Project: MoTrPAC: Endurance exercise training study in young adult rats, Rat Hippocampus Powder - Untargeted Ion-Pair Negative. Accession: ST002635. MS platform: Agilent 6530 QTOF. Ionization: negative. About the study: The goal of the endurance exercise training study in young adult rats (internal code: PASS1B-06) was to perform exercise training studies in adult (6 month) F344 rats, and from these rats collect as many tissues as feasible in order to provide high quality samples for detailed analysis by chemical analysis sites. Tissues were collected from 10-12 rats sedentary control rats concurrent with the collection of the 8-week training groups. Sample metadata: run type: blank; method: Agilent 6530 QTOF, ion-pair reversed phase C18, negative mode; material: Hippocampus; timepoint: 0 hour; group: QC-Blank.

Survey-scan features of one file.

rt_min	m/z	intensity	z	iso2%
4.51	621.003	8.3e2	-	-
4.51	862.892	8.3e2	-	-
4.51	722.883	7.3e2	-	-
4.53	631.955	1.2e3	-	-
4.53	665.850	9.8e2	-	-
4.53	783.822	9.5e2	-	-
4.53	531.979	9.2e2	-	-
4.53	696.926	7.3e2	-	-
4.53	505.869	7.3e2	-	-
4.53	791.858	7.0e2	-	-
4.53	866.862	7.0e2	-	-
4.55	767.821	1.1e3	-	-
4.55	527.921	8.9e2	-	-
4.55	660.860	8.6e2	-	-
4.55	787.890	8.1e2	-	-
4.55	550.958	7.8e2	-	-
4.55	416.980	7.8e2	-	-
4.55	628.869	7.1e2	-	-
4.56	236.971	1.3e3	-	-
4.56	616.926	1.3e3	-	-
4.56	729.899	1.1e3	-	-
4.56	689.905	1.1e3	-	-
4.56	560.891	9.5e2	-	-
4.56	390.964	8.0e2	-	-
4.56	901.782	7.2e2	-	-
4.58	652.921	1.2e3	-	-
4.58	412.933	1.1e3	-	-
4.58	626.876	8.9e2	-	-
4.58	422.933	8.5e2	-	-
4.58	644.889	7.8e2	-	-
4.58	550.887	7.6e2	-	-
4.60	607.904	1.2e3	-	-
4.60	586.936	1.1e3	-	-
4.60	59.014	1.1e3	-	-
4.60	484.906	1.1e3	-	-
4.60	823.849	9.9e2	-	-
4.60	629.922	9.4e2	-	-
4.60	655.969	9.0e2	-	-
4.60	571.908	8.7e2	-	-
4.60	510.933	8.3e2	-	-
4.60	829.871	8.1e2	-	-
4.60	716.941	8.0e2	-	-
4.61	593.953	1.4e3	-	-
4.61	523.906	1.2e3	-	-
4.61	693.927	1.1e3	-	-
4.61	583.853	8.7e2	-	-
4.61	613.982	8.3e2	-	-
4.61	609.902	8.2e2	-	-
4.61	557.973	7.3e2	-	-
4.63	687.911	1.6e3	-	-
4.63	647.888	1.1e3	-	-
4.63	685.914	9.4e2	-	-
4.63	591.941	9.1e2	-	-
4.63	132.923	8.3e2	-	-
4.63	762.820	7.7e2	-	-
4.63	825.856	7.6e2	-	-
4.63	685.816	7.2e2	-	-
4.65	811.900	8.4e2	-	-
4.65	549.952	7.8e2	-	-
4.65	629.870	7.7e2	-	-
4.65	612.915	7.1e2	-	-
4.66	842.822	1.0e3	-	-
4.66	812.884	8.9e2	-	-
4.66	838.883	8.6e2	-	-
4.66	786.907	8.4e2	-	-
4.70	751.940	7.5e2	-	-
4.71	656.836	1.1e3	-	-
4.71	763.897	9.7e2	-	-
4.71	771.899	8.6e2	-	-
4.71	586.942	8.4e2	-	-
4.71	723.874	7.8e2	-	-
4.71	841.815	7.7e2	-	-
4.73	714.958	1.1e3	-	-
4.73	824.847	7.5e2	-	-
4.75	482.981	9.4e2	-	-
4.75	692.907	9.3e2	-	-
4.75	552.883	9.0e2	-	-
4.75	823.847	8.8e2	-	-
4.75	517.966	8.6e2	-	-
4.75	948.878	8.3e2	-	-
4.75	711.920	8.1e2	-	-
4.75	562.987	8.0e2	-	-
4.75	695.914	7.8e2	-	-
4.76	680.960	1.1e3	-	-
4.76	625.877	7.2e2	-	-
4.76	632.888	7.2e2	-	-
4.78	762.898	1.0e3	-	-
4.78	882.820	8.9e2	-	-
4.80	532.925	8.9e2	-	-
4.80	316.979	8.3e2	-	-
4.80	648.925	7.2e2	-	-
4.80	731.893	6.8e2	-	-
4.81	669.939	1.3e3	-	-
4.81	681.824	6.9e2	-	-
4.83	710.866	7.9e2	-	-
4.83	422.932	7.7e2	-	-
4.83	803.808	7.3e2	-	-
4.85	824.858	7.1e2	-	-
4.85	846.820	6.9e2	-	-
4.85	603.912	6.8e2	-	-
4.86	635.941	9.6e2	-	-
4.86	267.936	8.7e2	-	-
4.86	608.902	7.3e2	-	-
4.88	658.944	9.8e2	-	-
4.88	534.923	8.7e2	-	-
4.88	707.878	8.7e2	-	-
4.88	683.825	8.3e2	-	-
4.88	739.851	8.0e2	-	-
4.88	599.965	6.8e2	-	-
4.90	778.826	8.9e2	-	-
4.90	796.788	8.2e2	-	-
4.90	156.945	8.2e2	-	-
4.91	583.844	1.0e3	-	-
4.91	694.917	1.0e3	-	-
4.91	710.919	8.1e2	-	-
4.91	780.806	6.9e2	-	-
4.93	492.944	1.3e3	-	-
4.93	667.857	9.3e2	-	-
4.93	673.940	8.6e2	-	-
4.93	665.857	8.5e2	-	-
4.95	667.926	1.0e3	-	-
4.95	747.861	9.5e2	-	-
4.95	708.878	8.4e2	-	-
4.95	656.944	8.3e2	-	-
4.95	471.939	8.1e2	-	-
4.96	840.848	7.9e2	-	-
4.96	898.773	7.3e2	-	-
4.98	462.925	1.0e3	-	-
4.98	742.861	7.0e2	-	-
5.00	251.974	1.2e3	-	-
5.00	316.980	1.1e3	-	-
5.00	580.986	1.0e3	-	-
5.00	586.938	9.1e2	-	-
5.00	749.860	7.8e2	-	-
5.00	609.932	7.4e2	-	-
5.01	531.977	1.1e3	-	-
5.01	823.837	1.0e3	-	-
5.01	449.976	9.2e2	-	-
5.01	752.909	8.7e2	-	-
5.01	566.911	8.6e2	-	-
5.01	434.951	8.3e2	-	-
5.03	505.871	1.0e3	-	-
5.05	199.851	1.2e3	-	-
5.05	531.914	1.1e3	-	-
5.05	249.977	9.3e2	-	-
5.06	216.853	9.1e2	-	-
5.06	788.888	7.3e2	-	-
5.08	647.897	1.1e3	-	-
5.08	732.923	8.0e2	1	-
5.08	845.881	7.2e2	-	-
5.08	583.855	7.0e2	-	-
5.10	416.980	9.7e2	-	-
5.10	580.919	8.7e2	-	-
5.10	373.994	7.6e2	-	-
5.10	620.849	7.3e2	-	-
5.11	586.933	1.3e3	-	-
5.11	132.923	8.0e2	-	-
5.11	711.921	8.0e2	-	-
5.13	705.884	1.3e3	-	-
5.13	412.933	9.9e2	-	-
5.13	610.910	9.4e2	-	-
5.13	765.825	8.1e2	-	-
5.13	697.954	6.9e2	-	-
5.15	615.952	1.2e3	-	-
5.15	491.965	1.2e3	-	-
5.15	629.927	9.0e2	-	-
5.15	415.976	8.7e2	-	-
5.15	703.880	8.3e2	-	-
5.15	353.964	7.7e2	-	-
5.15	694.909	7.7e2	-	-
5.15	283.263	7.7e2	-	-
5.15	144.924	7.6e2	-	-
5.15	746.894	7.2e2	-	-
5.16	744.913	1.1e3	-	-
5.16	625.879	1.1e3	-	-
5.16	722.876	9.4e2	-	-
5.16	704.900	9.3e2	-	-
5.16	797.809	7.6e2	-	-
5.18	706.886	1.2e3	-	-
5.18	576.937	1.0e3	-	-
5.18	629.875	8.6e2	-	-
5.18	581.860	7.0e2	-	-
5.20	527.922	1.3e3	-	-
5.20	625.871	8.5e2	-	-
5.20	720.893	8.1e2	-	-
5.20	588.899	7.6e2	-	-
5.20	525.892	7.5e2	-	-
5.21	558.961	9.3e2	-	-
5.21	663.868	8.2e2	-	-
5.21	117.929	7.9e2	-	-
5.21	667.926	7.3e2	-	-
5.23	865.831	8.3e2	-	-
5.25	334.979	9.8e2	-	-
5.25	156.944	9.6e2	-	-
5.25	741.851	9.1e2	-	-
5.25	525.904	8.8e2	-	-
5.25	749.929	8.6e2	-	-
5.25	787.882	8.1e2	1	-
5.25	664.894	7.7e2	-	-
5.25	728.841	7.6e2	-	-
